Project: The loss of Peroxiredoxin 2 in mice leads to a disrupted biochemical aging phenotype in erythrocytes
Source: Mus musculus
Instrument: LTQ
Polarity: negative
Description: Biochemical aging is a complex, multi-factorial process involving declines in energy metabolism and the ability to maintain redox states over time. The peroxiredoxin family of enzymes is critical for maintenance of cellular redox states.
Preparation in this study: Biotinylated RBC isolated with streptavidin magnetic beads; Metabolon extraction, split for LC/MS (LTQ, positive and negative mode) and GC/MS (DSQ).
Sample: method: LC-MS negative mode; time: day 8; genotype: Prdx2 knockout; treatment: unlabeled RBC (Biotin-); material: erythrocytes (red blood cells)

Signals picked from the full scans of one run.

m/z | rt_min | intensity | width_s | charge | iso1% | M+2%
296.4 | 5.58 | 8.2e3 | 5 | - | - | -
644.5 | 5.58 | 6.5e3 | 3 | - | - | -
463.6 | 5.58 | 6.1e3 | 4 | - | - | -
375.6 | 5.58 | 6.1e3 | 4 | - | - | -
619.7 | 5.58 | 5.1e3 | 5 | - | - | -
747.2 | 5.58 | 4.9e3 | 4 | - | - | -
237.3 | 5.58 | 4.3e3 | 8 | - | - | -
817.4 | 5.58 | 3.6e3 | 4 | - | - | -
313.4 | 5.59 | 1.5e4 | 2 | - | - | -
357.3 | 5.59 | 1.4e4 | 3 | - | - | -
477.5 | 5.59 | 1.1e4 | 6 | - | - | -
294.2 | 5.59 | 5.9e3 | 3 | - | - | -
220.2 | 5.59 | 5.2e3 | 7 | - | - | -
335.4 | 5.59 | 4.0e3 | 5 | - | - | -
358.3 | 5.59 | 6.4e3 | 5 | - | - | -
724.3 | 5.59 | 5.1e3 | 7 | - | - | -
705.6 | 5.60 | 5.5e3 | 5 | - | - | -
778.6 | 5.60 | 5.2e3 | 4 | - | - | -
528.3 | 5.61 | 1.7e4 | 2 | 1 | 54 | -
197.3 | 5.61 | 1.6e4 | 3 | - | - | -
144.2 | 5.61 | 1.6e4 | 4 | - | - | -
910.1 | 5.61 | 1.5e4 | 3 | - | - | -
505.5 | 5.61 | 1.3e4 | 3 | - | - | -
895.3 | 5.61 | 1.2e4 | 6 | - | - | -
683.8 | 5.61 | 1.2e4 | 3 | - | - | -
569.5 | 5.61 | 1.1e4 | 3 | - | - | -
617.7 | 5.61 | 9.6e3 | 3 | - | - | -
128.3 | 5.61 | 8.2e3 | 3 | - | - | -
235.1 | 5.61 | 7.7e3 | 3 | - | - | -
710.6 | 5.61 | 6.7e3 | 6 | - | - | -
741.3 | 5.61 | 5.5e3 | 2 | - | - | -
204.1 | 5.61 | 4.6e3 | 6 | - | - | -
168.2 | 5.62 | 1.7e4 | 5 | - | - | -
438.6 | 5.62 | 1.5e4 | 1 | - | - | -
600.4 | 5.62 | 1.4e4 | 5 | - | - | -
338.3 | 5.62 | 1.4e4 | 2 | - | - | -
408.3 | 5.62 | 1.4e4 | 4 | - | - | -
763.5 | 5.62 | 1.4e4 | 4 | - | - | -
139.2 | 5.62 | 1.3e4 | 2 | - | - | -
920.2 | 5.62 | 1.1e4 | 3 | - | - | -
849.2 | 5.62 | 1.0e4 | 3 | - | - | -
866.5 | 5.62 | 8.9e3 | 2 | - | - | -
595.4 | 5.62 | 8.4e3 | 3 | - | - | -
487.5 | 5.62 | 8.2e3 | 3 | - | - | -
557.1 | 5.62 | 6.8e3 | 3 | - | - | -
580.0 | 5.62 | 5.7e3 | 5 | - | - | -
768.5 | 5.62 | 5.1e3 | 4 | - | - | -
702.0 | 5.62 | 4.0e3 | 3 | - | - | -
119.1 | 5.62 | 1.7e4 | 4 | - | - | -
378.0 | 5.62 | 1.6e4 | 3 | - | - | -
574.7 | 5.62 | 1.6e4 | 2 | 1 | 18 | -
606.5 | 5.62 | 1.5e4 | 2 | - | - | -
838.6 | 5.62 | 1.5e4 | 2 | 1 | 80 | -
526.3 | 5.62 | 1.4e4 | 1 | - | - | -
411.5 | 5.62 | 1.2e4 | 5 | - | - | -
428.4 | 5.62 | 1.1e4 | 3 | - | - | -
334.5 | 5.62 | 8.6e3 | 2 | - | - | -
361.4 | 5.62 | 8.6e3 | 4 | - | - | -
264.3 | 5.62 | 7.0e3 | 7 | - | - | -
782.7 | 5.62 | 7.0e3 | 3 | - | - | -
657.5 | 5.62 | 5.7e3 | 3 | - | - | -
272.6 | 5.62 | 5.2e3 | 7 | - | - | -
726.5 | 5.62 | 4.7e3 | 4 | - | - | -
542.5 | 5.62 | 3.9e3 | 5 | - | - | -
431.3 | 5.63 | 1.7e4 | 3 | - | - | -
138.1 | 5.63 | 1.5e4 | 3 | - | - | -
393.1 | 5.63 | 1.5e4 | 3 | - | - | -
302.2 | 5.63 | 1.4e4 | 2 | - | - | -
878.5 | 5.63 | 1.3e4 | 3 | 1 | 72 | -
527.4 | 5.63 | 1.3e4 | 2 | - | - | -
174.1 | 5.63 | 1.3e4 | 4 | - | - | -
291.4 | 5.63 | 1.2e4 | 2 | - | - | -
586.3 | 5.63 | 1.2e4 | 2 | - | - | -
125.2 | 5.63 | 1.2e4 | 3 | - | - | -
794.3 | 5.63 | 1.1e4 | 3 | - | - | -
181.2 | 5.63 | 1.1e4 | 2 | - | - | -
819.4 | 5.63 | 1.1e4 | 6 | - | - | -
820.9 | 5.63 | 1.1e4 | 3 | - | - | -
795.2 | 5.63 | 1.0e4 | 2 | - | - | -
483.5 | 5.63 | 9.8e3 | 3 | - | - | -
504.2 | 5.63 | 9.4e3 | 2 | - | - | -
724.7 | 5.63 | 9.0e3 | 5 | - | - | -
381.9 | 5.63 | 8.1e3 | 2 | - | - | -
864.4 | 5.63 | 7.7e3 | 3 | - | - | -
410.2 | 5.63 | 5.4e3 | 4 | - | - | -
257.3 | 5.63 | 1.7e4 | 4 | - | - | -
439.4 | 5.63 | 1.6e4 | 4 | - | - | -
856.3 | 5.63 | 1.4e4 | 4 | 1 | 83 | -
661.3 | 5.63 | 1.3e4 | 2 | - | - | -
909.0 | 5.63 | 1.2e4 | 10 | - | - | -
572.3 | 5.63 | 1.0e4 | 2 | - | - | -
154.2 | 5.63 | 1.0e4 | 4 | - | - | -
671.2 | 5.63 | 9.5e3 | 3 | - | - | -
249.2 | 5.63 | 8.8e3 | 4 | - | - | -
467.2 | 5.63 | 8.2e3 | 4 | - | - | -
194.2 | 5.63 | 6.8e3 | 18 | - | - | -
407.3 | 5.64 | 1.3e4 | 6 | - | - | -
512.8 | 5.64 | 1.0e4 | 4 | - | - | -
655.3 | 5.64 | 8.1e3 | 4 | - | - | -
678.7 | 5.64 | 7.2e3 | 9 | - | - | -
